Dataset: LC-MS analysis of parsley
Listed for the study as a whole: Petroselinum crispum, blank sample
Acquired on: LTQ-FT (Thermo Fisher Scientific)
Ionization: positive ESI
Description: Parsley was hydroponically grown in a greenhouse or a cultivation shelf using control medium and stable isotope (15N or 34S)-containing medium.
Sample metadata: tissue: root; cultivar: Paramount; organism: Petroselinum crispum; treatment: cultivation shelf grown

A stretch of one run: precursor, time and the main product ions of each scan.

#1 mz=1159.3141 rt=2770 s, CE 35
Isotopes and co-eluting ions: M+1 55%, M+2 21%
479.096[0.51],569.121[0.24],697.941[0.25],761.794[0.20],879.789[0.45],909.403[0.43],982.536[0.43],995.532[0.25],996.239[0.28],1026.734[0.27],1029.466[0.17],1056.289[0.62],1068.459[1.00],1097.402[0.11]

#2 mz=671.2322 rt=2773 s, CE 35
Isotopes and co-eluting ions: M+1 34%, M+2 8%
305.308[0.18],329.182[0.13],359.358[0.21],485.479[0.20],495.061[0.88],507.481[0.13],524.436[0.12],596.637[0.17],608.652[0.13],632.026[0.17],635.416[0.14],646.117[0.19],652.462[0.43],653.300[1.00]

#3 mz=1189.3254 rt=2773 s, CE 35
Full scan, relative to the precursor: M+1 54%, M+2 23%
795.564[0.48],923.564[0.60],1054.769[1.00],1072.823[0.42],1088.958[0.32],1090.194[0.78],1106.846[0.63],1116.351[0.43],1145.293[0.36],1155.123[0.48],1157.215[0.65],1159.566[0.58],1161.293[0.47],1169.605[0.44]

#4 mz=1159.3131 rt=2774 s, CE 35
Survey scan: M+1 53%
659.414[0.14],673.229[0.19],804.586[0.40],817.573[0.08],895.753[0.15],898.283[0.67],958.122[0.83],995.807[0.15],1051.723[0.75],1094.599[0.09],1118.226[0.30],1127.404[0.77],1142.245[1.00],1142.970[0.14]

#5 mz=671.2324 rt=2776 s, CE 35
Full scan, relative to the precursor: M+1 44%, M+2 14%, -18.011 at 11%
290.121[0.35],305.332[0.47],313.225[0.22],494.113[0.36],495.162[0.42],542.253[0.30],596.524[0.19],623.249[0.23],627.347[0.21],629.393[0.26],644.223[0.52],648.518[0.22],652.388[0.24],653.236[1.00]

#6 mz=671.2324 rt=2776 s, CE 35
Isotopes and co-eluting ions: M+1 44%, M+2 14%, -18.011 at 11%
305.309[0.45],405.453[0.47],453.527[0.27],471.565[0.29],503.388[0.35],525.275[0.31],543.352[0.49],551.402[0.33],605.759[0.25],606.985[0.25],628.387[0.24],636.592[0.33],653.565[0.99],654.511[1.00]

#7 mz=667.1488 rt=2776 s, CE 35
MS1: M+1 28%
287.092[1.00],535.138[0.78]

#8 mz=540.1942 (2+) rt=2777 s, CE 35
292.309[0.09],308.199[0.23],457.720[0.36],466.766[0.79],475.681[0.31],502.794[0.09],506.240[0.11],515.380[0.08],522.261[0.35],524.189[0.21],531.240[1.00],754.294[0.08],772.296[0.23],909.363[0.18]

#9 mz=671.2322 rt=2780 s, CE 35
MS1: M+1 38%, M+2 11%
253.240[0.18],405.356[0.23],495.220[0.47],536.234[0.18],537.347[0.33],543.475[0.20],584.386[0.52],617.162[0.22],635.197[0.83],652.651[0.61],653.538[1.00],656.177[0.15],659.683[0.26],661.619[0.25]

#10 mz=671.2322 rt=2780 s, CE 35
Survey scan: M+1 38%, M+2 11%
348.308[0.18],418.754[0.24],500.569[0.13],509.251[0.14],518.563[0.17],540.467[0.27],543.402[0.20],605.428[0.15],608.350[0.18],610.222[0.16],636.241[0.14],646.128[0.57],653.720[0.40],654.466[1.00]

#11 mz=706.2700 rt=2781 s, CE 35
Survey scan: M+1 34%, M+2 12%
460.240[0.44],515.109[0.69],525.455[0.38],529.329[0.30],544.369[0.47],549.456[0.26],577.361[0.45],582.051[0.33],632.486[0.35],633.282[0.30],636.305[0.35],661.422[0.27],670.065[0.37],688.336[1.00]

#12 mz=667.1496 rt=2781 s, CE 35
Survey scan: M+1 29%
287.069[1.00],535.088[0.81]
